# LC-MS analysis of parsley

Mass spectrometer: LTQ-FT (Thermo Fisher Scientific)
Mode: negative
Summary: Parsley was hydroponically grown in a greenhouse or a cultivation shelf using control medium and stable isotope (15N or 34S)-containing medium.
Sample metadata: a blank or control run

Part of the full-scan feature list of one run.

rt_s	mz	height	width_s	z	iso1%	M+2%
977	526.2227	1.2e3	46	-	-	-
982	526.2145	1.2e3	99	-	-	-
982	1381.2577	8.5e2	20	-	-	-
984	650.0251	1.2e3	82	-	-	-
984	480.4534	8.3e2	30	-	-	-
984	736.6884	7.4e2	18	-	-	-
987	613.9043	8.3e2	23	-	-	-
989	526.1986	1.1e3	13	-	-	-
1000	650.0554	1.1e3	18	-	-	-
1000	736.7276	8.3e2	10	-	-	-
1002	581.6247	1.3e3	18	-	-	-
1002	526.2326	1.1e3	18	-	-	-
1002	650.0432	1.1e3	28	-	-	-
1002	480.4739	7.6e2	20	-	-	-
1007	613.9283	9.1e2	88	-	-	-
1010	526.2158	1.2e3	38	-	-	-
1012	581.6092	1.4e3	28	-	-	-
1012	480.4639	1.0e3	33	-	-	-
1012	613.9192	9.2e2	31	-	-	-
1012	736.7000	9.1e2	25	-	-	-
1012	690.6578	8.4e2	31	-	-	-
1015	526.2231	1.3e3	33	-	-	-
1015	650.0315	1.2e3	23	-	-	-
1015	1105.0398	7.3e2	25	-	-	-
1015	552.5325	7.1e2	16	-	-	-
1022	581.5869	9.7e2	11	-	-	-
1025	581.5998	9.1e2	14	-	-	-
1025	650.0234	7.9e2	16	-	-	-
1038	526.2431	9.0e2	23	-	-	-
1048	581.6159	1.1e3	30	-	-	-
1050	650.0523	9.9e2	43	-	-	-
1050	690.6779	8.0e2	22	-	-	-
1057	480.4549	9.0e2	15	-	-	-
1057	613.9088	7.4e2	18	-	-	-
1060	581.5892	1.1e3	23	-	-	-
1060	736.6810	7.3e2	15	-	-	-
1060	690.6390	7.1e2	21	-	-	-
1060	480.4486	7.0e2	25	-	-	-
1062	650.0215	8.5e2	32	-	-	-
1068	526.2046	1.1e3	25	-	-	-
1068	581.5958	1.1e3	18	-	-	-
1073	650.0388	1.2e3	17	-	-	-
1073	581.6204	1.1e3	15	-	-	-
1077	736.7065	8.2e2	50	-	-	-
1080	526.2199	1.2e3	24	-	-	-
1082	690.6825	7.3e2	20	-	-	-
1082	552.5468	7.1e2	12	-	-	-
1085	581.6235	1.4e3	30	-	-	-
1087	480.4944	1.2e3	48	-	-	-
1087	581.6487	1.1e3	18	-	-	-
1087	650.0771	9.7e2	13	-	-	-
1087	613.9610	7.7e2	16	-	-	-
1087	736.7472	7.4e2	18	-	-	-
1090	581.6316	7.3e2	36	-	-	-
1092	1381.2976	8.8e2	33	-	-	-
1095	526.2324	1.2e3	21	-	-	-
1095	480.4743	8.6e2	31	-	-	-
1098	581.6115	1.4e3	23	-	-	-
1098	526.2241	1.3e3	31	-	-	-
1098	480.4638	9.1e2	18	-	-	-
1100	650.0471	1.1e3	30	-	-	-
1100	690.6728	8.3e2	18	-	-	-
1110	581.5810	9.5e2	16	-	-	-
1110	613.8891	7.2e2	23	-	-	-
1113	480.4497	8.7e2	18	-	-	-
1116	690.6420	7.6e2	21	-	-	-
1121	581.6045	1.3e3	15	-	-	-
1121	526.2153	1.2e3	13	-	-	-
1121	480.4583	1.1e3	15	-	-	-
1121	613.9181	9.6e2	36	-	-	-
1121	736.6955	8.6e2	12	-	-	-
1126	650.0419	1.0e3	17	-	-	-
1126	736.7122	7.7e2	13	-	-	-
1131	581.5914	1.5e3	28	-	-	-
1131	650.0109	1.2e3	12	-	-	-
1131	736.6781	9.9e2	28	-	-	-
1131	613.9002	9.5e2	28	-	-	-
1131	690.6351	9.0e2	28	-	-	-
1131	552.5129	7.9e2	28	-	-	-
1138	581.6006	1.2e3	38	-	-	-
1138	480.4558	9.0e2	35	-	-	-
1138	690.6489	7.5e2	28	-	-	-
1143	1381.2629	8.2e2	28	-	-	-
1146	650.0399	1.1e3	26	-	-	-
1146	480.4685	7.3e2	28	-	-	-
1159	581.6113	9.9e2	26	-	-	-
1159	480.4624	7.1e2	28	-	-	-
1167	526.1943	1.0e3	35	-	-	-
1167	650.0033	1.0e3	23	-	-	-
1167	613.8900	8.4e2	21	-	-	-
1167	736.6696	7.7e2	20	-	-	-
1169	581.5814	1.1e3	15	-	-	-
1169	690.6229	7.3e2	21	-	-	-
1182	1381.2432	8.8e2	35	-	-	-
1185	650.0152	1.2e3	40	-	-	-
1185	526.2034	1.1e3	22	-	-	-
1185	613.9077	8.6e2	38	-	-	-
1185	690.6399	7.7e2	47	-	-	-
1187	581.5902	1.2e3	20	-	-	-
1187	480.4458	9.0e2	40	-	-	-
1192	613.8949	8.1e2	25	-	-	-
1204	581.5730	9.7e2	15	-	-	-
1209	581.6110	1.2e3	25	-	-	-
1214	581.6276	1.4e3	15	-	-	-
1214	526.2348	1.2e3	17	-	-	-
1214	613.9357	9.2e2	7	-	-	-
1214	736.7263	8.3e2	17	-	-	-
1214	552.5460	7.2e2	25	-	-	-
1217	480.4757	8.6e2	17	-	-	-
1217	650.0539	8.4e2	24	-	-	-
1219	526.2263	9.8e2	17	-	-	-
1226	581.5973	1.2e3	32	-	-	-
1229	526.2095	1.1e3	30	-	-	-
1229	480.4532	9.1e2	27	-	-	-
1229	736.6945	9.1e2	57	-	-	-
1232	613.9129	8.3e2	22	-	-	-
1236	581.6058	1.3e3	30	-	-	-
1236	1381.2667	8.7e2	22	-	-	-
1244	650.0154	1.0e3	18	-	-	-
1244	613.9047	8.7e2	25	-	-	-
1246	581.5765	1.1e3	18	-	-	-
1246	649.9938	9.9e2	15	-	-	-
1254	581.6022	1.2e3	30	-	-	-
1254	526.2149	1.1e3	36	-	-	-
1264	480.4643	8.3e2	30	-	-	-
1264	1381.2901	8.2e2	17	-	-	-
1267	581.6141	1.3e3	22	-	-	-
1267	650.0362	1.2e3	28	-	-	-
1267	526.2238	1.1e3	30	-	-	-
1267	613.9259	8.9e2	36	-	-	-
1267	736.7103	8.3e2	28	-	-	-
1269	581.6253	7.6e2	13	-	-	-
1284	581.5847	1.3e3	16	-	-	-
1284	650.0051	1.2e3	20	-	-	-
1284	526.1971	1.1e3	16	-	-	-
1284	736.6763	9.2e2	20	-	-	-
1284	613.8941	8.9e2	20	-	-	-
1284	480.4407	8.0e2	18	-	-	-
1292	650.0247	1.2e3	53	-	-	-
1292	613.9131	9.5e2	45	-	-	-
1292	480.4609	9.4e2	48	-	-	-
1292	1381.2647	8.7e2	48	-	-	-
1292	736.6914	8.2e2	53	-	-	-
1292	690.6522	8.2e2	92	-	-	-
1292	552.5303	8.0e2	28	-	-	-
1297	581.6009	1.3e3	48	-	-	-
1297	526.2082	1.1e3	33	-	-	-
1297	480.4538	8.1e2	43	-	-	-
1304	581.6088	1.1e3	38	-	-	-
1304	613.9206	8.0e2	43	-	-	-
1325	581.6192	1.2e3	30	-	-	-
1325	650.0432	1.1e3	27	-	-	-
1327	526.2255	1.2e3	58	-	-	-
1327	480.4683	9.5e2	52	-	-	-
1330	736.7009	8.1e2	20	-	-	-
1337	526.2382	1.2e3	25	-	-	-
1337	613.9422	9.1e2	15	-	-	-
1345	526.2086	9.3e2	15	-	-	-
1347	650.0368	1.2e3	22	-	-	-
1347	613.9299	8.7e2	43	-	-	-
1347	552.5376	7.9e2	33	-	-	-
1357	581.6362	1.2e3	28	-	-	-
1363	480.4740	8.6e2	15	-	-	-
1365	581.6252	1.4e3	23	-	-	-
1365	526.2335	1.3e3	23	-	-	-
1365	650.0499	1.2e3	23	-	-	-
1365	613.9368	9.9e2	33	-	-	-
1365	736.7211	8.9e2	20	-	-	-
1365	690.6776	8.2e2	33	-	-	-
1367	1105.0762	7.4e2	20	-	-	-
1370	650.0661	1.1e3	16	-	-	-
1370	1381.3360	8.9e2	26	-	-	-
1372	526.2074	1.1e3	26	-	-	-
1386	581.5953	1.2e3	15	-	-	-
1386	650.0179	1.1e3	13	-	-	-
1386	736.6865	7.8e2	33	-	-	-
1388	526.2128	1.1e3	47	-	-	-
1388	480.4605	7.3e2	23	-	-	-
1391	581.6126	1.3e3	23	-	-	-
1391	613.9230	8.8e2	10	-	-	-
1393	650.0320	1.2e3	23	-	-	-
1393	526.2220	1.1e3	23	-	-	-
1393	690.6646	8.0e2	36	-	-	-
1393	552.5325	7.9e2	33	-	-	-
1396	650.0579	1.2e3	7	-	-	-
1398	526.2366	1.3e3	15	-	-	-
1398	480.4786	1.1e3	21	-	-	-
1401	650.0094	8.2e2	23	-	-	-
1401	581.5869	8.1e2	16	-	-	-
1408	581.6185	1.3e3	35	-	-	-
1408	526.2283	1.2e3	23	-	-	-
1408	650.0386	1.1e3	13	-	-	-
1408	480.4709	8.9e2	24	-	-	-
1408	736.7125	8.9e2	46	-	-	-
1408	1381.2995	8.8e2	46	-	-	-
1408	552.5391	7.4e2	18	-	-	-
1411	613.9315	8.6e2	21	-	-	-
1414	581.5991	1.1e3	21	-	-	-
1414	650.0212	1.1e3	16	-	-	-
1414	480.4533	8.7e2	13	-	-	-
1414	736.6862	7.6e2	16	-	-	-
1414	613.9112	7.5e2	21	-	-	-
1419	1381.2684	8.5e2	24	-	-	-
1419	1105.0272	7.0e2	24	-	-	-
1425	650.0430	1.2e3	43	-	-	-
1425	480.4644	8.7e2	44	-	-	-
1425	690.6701	7.8e2	46	-	-	-
1425	1105.0505	7.3e2	66	-	-	-
1428	581.6077	1.2e3	22	-	-	-
1428	650.0312	1.1e3	41	-	-	-
1430	526.2216	1.1e3	27	-	-	-
1436	526.2407	9.5e2	26	-	-	-
1438	736.7203	7.5e2	24	-	-	-
1438	690.6822	7.2e2	13	-	-	-
1444	581.6234	1.2e3	16	-	-	-
1444	526.2342	1.1e3	16	-	-	-
1451	736.7020	8.6e2	54	-	-	-
1451	690.6606	7.8e2	23	-	-	-
1454	650.0187	8.1e2	10	-	-	-
1454	480.4488	7.8e2	55	-	-	-
1459	526.2265	1.1e3	9	-	-	-
1466	581.5752	1.0e3	18	-	-	-
1470	650.0053	1.0e3	23	-	-	-
1470	526.1882	9.6e2	24	-	-	-
1470	736.6711	7.9e2	26	-	-	-
1480	650.0146	1.0e3	25	-	-	-
1480	613.9063	7.8e2	35	-	-	-
1483	581.6059	1.4e3	27	-	-	-
1483	526.2134	1.3e3	32	-	-	-
1483	650.0258	1.2e3	22	-	-	-
1483	736.6958	9.1e2	33	-	-	-
1483	480.4557	8.6e2	25	-	-	-
1483	1105.0105	7.2e2	45	-	-	-
1496	581.5667	1.2e3	15	-	-	-
1496	526.1807	1.1e3	15	-	-	-
1496	649.9857	1.1e3	15	-	-	-
1496	1017.3140	8.8e2	15	2	103	-
1499	581.5759	1.1e3	12	-	-	-
1501	526.2005	1.2e3	14	-	-	-
1504	650.0351	9.9e2	16	-	-	-
1507	581.5924	1.2e3	19	-	-	-
1507	526.2055	1.2e3	41	-	-	-
1507	613.9036	9.4e2	19	-	-	-
1507	736.6812	7.9e2	48	-	-	-
1507	690.6377	7.7e2	35	-	-	-
1510	650.0101	1.2e3	25	-	-	-
1513	736.6672	9.0e2	56	-	-	-
1521	581.5653	8.5e2	22	-	-	-
1521	526.1806	8.1e2	17	-	-	-
1523	526.1920	1.3e3	39	-	-	-
1523	480.4370	9.0e2	36	-	-	-
1523	613.8923	9.0e2	84	-	-	-
1523	690.6237	8.5e2	38	-	-	-
1523	1104.9738	8.3e2	20	-	-	-
1523	552.5007	7.4e2	39	-	-	-
1527	581.5792	1.4e3	33	-	-	-
1533	649.9950	1.2e3	33	-	-	-
1535	736.6539	8.2e2	11	-	-	-
1543	581.5826	1.4e3	11	-	-	-
1543	526.1951	1.4e3	19	-	-	-
1543	650.0014	1.2e3	31	-	-	-
1543	480.4412	1.1e3	13	-	-	-
1543	442.0065	7.4e2	13	-	-	-
1543	552.5042	7.2e2	19	-	-	-
1551	581.6065	1.3e3	33	-	-	-
1551	650.0314	1.1e3	16	-	-	-
1551	526.2192	1.1e3	16	-	-	-
1551	736.6988	8.8e2	36	-	-	-
1551	613.9193	8.1e2	13	-	-	-
1551	1105.0345	7.1e2	13	-	-	-
1556	581.5985	1.2e3	20	-	-	-
1556	526.2065	1.0e3	29	-	-	-
1556	736.6832	8.4e2	36	-	-	-
1556	613.9033	8.2e2	32	-	-	-
1556	552.5214	7.1e2	35	-	-	-
1559	650.0202	1.1e3	33	-	-	-
1559	480.4509	9.0e2	60	-	-	-
1559	1105.0158	7.3e2	17	-	-	-
1562	526.2128	1.1e3	22	-	-	-
1562	613.9073	8.8e2	22	-	-	-
1568	581.5737	1.1e3	11	-	-	-
1571	526.1931	8.8e2	17	-	-	-
1576	581.5915	1.3e3	24	-	-	-
1581	650.0254	1.3e3	15	-	-	-
1581	581.6029	1.3e3	18	-	-	-
1581	526.2136	1.1e3	16	-	-	-
1581	613.9134	9.5e2	16	-	-	-
1581	1381.2531	9.0e2	15	-	-	-
1581	480.4579	8.6e2	49	-	-	-
1581	736.6939	8.3e2	16	-	-	-
1591	650.0088	1.1e3	16	-	-	-
1591	526.1994	1.1e3	33	-	-	-
1591	526.1919	7.2e2	10	-	-	-
1591	552.5103	7.0e2	31	-	-	-
1597	581.5692	1.4e3	13	-	-	-
1597	526.1837	1.2e3	18	-	-	-
1597	480.4298	8.5e2	14	-	-	-
1600	613.8773	9.3e2	19	-	-	-
1605	480.4517	8.1e2	38	-	-	-
1608	526.2072	1.1e3	38	-	-	-
1610	690.6351	7.3e2	26	-	-	-
1612	581.5876	1.1e3	17	-	-	-
1612	650.0094	1.1e3	22	-	-	-
1612	480.4446	7.5e2	15	-	-	-
1620	581.6012	1.2e3	28	-	-	-
1620	690.6461	7.9e2	33	-	-	-
1622	526.2135	1.0e3	17	-	-	-
1622	613.9150	8.3e2	36	-	-	-
1622	480.4566	7.2e2	9	-	-	-
1638	736.6990	7.7e2	38	-	-	-
1645	526.1950	1.2e3	21	-	-	-
1645	480.4399	8.9e2	16	-	-	-
1650	650.0107	1.2e3	64	-	-	-
1650	526.2048	1.1e3	25	-	-	-
1650	736.6812	8.9e2	33	-	-	-
1650	480.4485	8.7e2	17	-	-	-
1650	613.9035	8.3e2	25	-	-	-
1650	690.6389	7.6e2	20	-	-	-
1650	1105.0010	7.0e2	64	-	-	-
1660	581.6041	1.4e3	17	-	-	-
1660	526.2131	1.3e3	14	-	-	-
1660	480.4557	8.4e2	30	-	-	-
1665	526.1836	8.8e2	18	-	-	-
1668	1381.2381	9.5e2	33	-	-	-
1673	443.1223	8.0e2	21	-	-	-
1686	526.1893	9.5e2	23	-	-	-
1686	613.8854	8.7e2	18	-	-	-
1689	1104.9808	7.9e2	67	-	-	-
1694	581.5793	1.3e3	67	-	-	-
1694	649.9993	1.1e3	70	-	-	-
1694	1381.2074	8.8e2	44	-	-	-
1694	736.6621	8.0e2	39	-	-	-
1696	613.8913	8.8e2	37	-	-	-
1699	736.6725	8.8e2	26	-	-	-
1699	552.5053	7.3e2	60	-	-	-
1709	526.1946	1.3e3	39	-	-	-
1709	480.4389	9.1e2	45	-	-	-
1709	1265.9826	7.2e2	70	-	-	-
1714	581.5724	7.7e2	13	-	-	-
1720	650.0189	9.9e2	16	-	-	-
1720	736.6858	8.0e2	18	-	-	-
1723	1381.2228	8.9e2	47	-	-	-
1736	480.4457	7.2e2	42	-	-	-
1743	581.6126	1.4e3	10	-	-	-
1743	650.0347	1.2e3	20	-	-	-
1743	526.2213	1.1e3	20	-	-	-
1743	480.4652	9.6e2	10	-	-	-
1743	690.6615	8.6e2	17	-	-	-
1743	736.7065	7.7e2	28	-	-	-
1743	552.5322	7.5e2	28	-	-	-
1743	613.9223	7.5e2	25	-	-	-
1743	1105.0281	7.3e2	30	-	-	-
1758	613.9132	8.2e2	43	-	-	-
1758	736.6919	7.6e2	20	-	-	-
1761	581.6014	1.3e3	75	-	-	-
1761	526.2143	1.2e3	25	-	-	-
1761	650.0236	1.2e3	25	-	-	-
1761	690.6488	8.5e2	30	-	-	-
1761	480.4593	8.4e2	28	-	-	-
1766	649.9982	1.1e3	23	-	-	-
1766	613.8862	7.6e2	16	-	-	-
1771	581.5605	8.4e2	15	-	-	-
1771	526.1842	8.0e2	23	-	-	-
1774	526.1761	7.8e2	10	-	-	-
1774	736.6441	7.0e2	23	-	-	-
1779	581.5863	1.2e3	46	-	-	-
1779	526.1990	1.1e3	18	-	-	-
1779	650.0124	1.1e3	20	-	-	-
1779	1381.2251	8.5e2	43	-	-	-
1779	613.8970	8.3e2	46	-	-	-
1779	480.4438	7.5e2	18	-	-	-
1781	613.9037	8.0e2	49	-	-	-
1783	581.5967	1.3e3	31	-	-	-
1794	526.2177	9.3e2	23	-	-	-
1797	650.0379	1.1e3	16	-	-	-
1797	526.2234	1.1e3	18	-	-	-
1797	613.9262	8.5e2	10	-	-	-
1807	736.6705	7.7e2	13	-	-	-
1809	650.0005	1.1e3	13	-	-	-
1809	526.1942	1.0e3	34	-	-	-
1809	1104.9875	7.7e2	41	-	-	-
1819	613.9152	8.5e2	18	-	-	-
1822	581.6069	1.4e3	23	-	-	-
1822	736.6941	8.3e2	26	-	-	-
1825	650.0264	1.3e3	31	-	-	-
1825	690.6519	8.3e2	31	-	-	-
1828	480.4580	8.5e2	47	-	-	-
1828	552.5222	7.1e2	31	-	-	-
1835	650.0092	1.1e3	28	-	-	-
1835	526.2044	1.1e3	23	-	-	-
1835	736.6770	8.3e2	18	-	-	-
1835	613.9048	8.1e2	23	-	-	-
1835	480.4480	7.2e2	34	-	-	-
1838	581.5927	1.1e3	21	-	-	-
1838	1381.2470	8.4e2	16	-	-	-
1853	581.5852	1.2e3	28	-	-	-
1853	526.1960	1.1e3	28	-	-	-
1853	613.8936	8.2e2	18	-	-	-
1853	480.4405	8.2e2	28	-	-	-
1853	690.6294	7.8e2	18	-	-	-
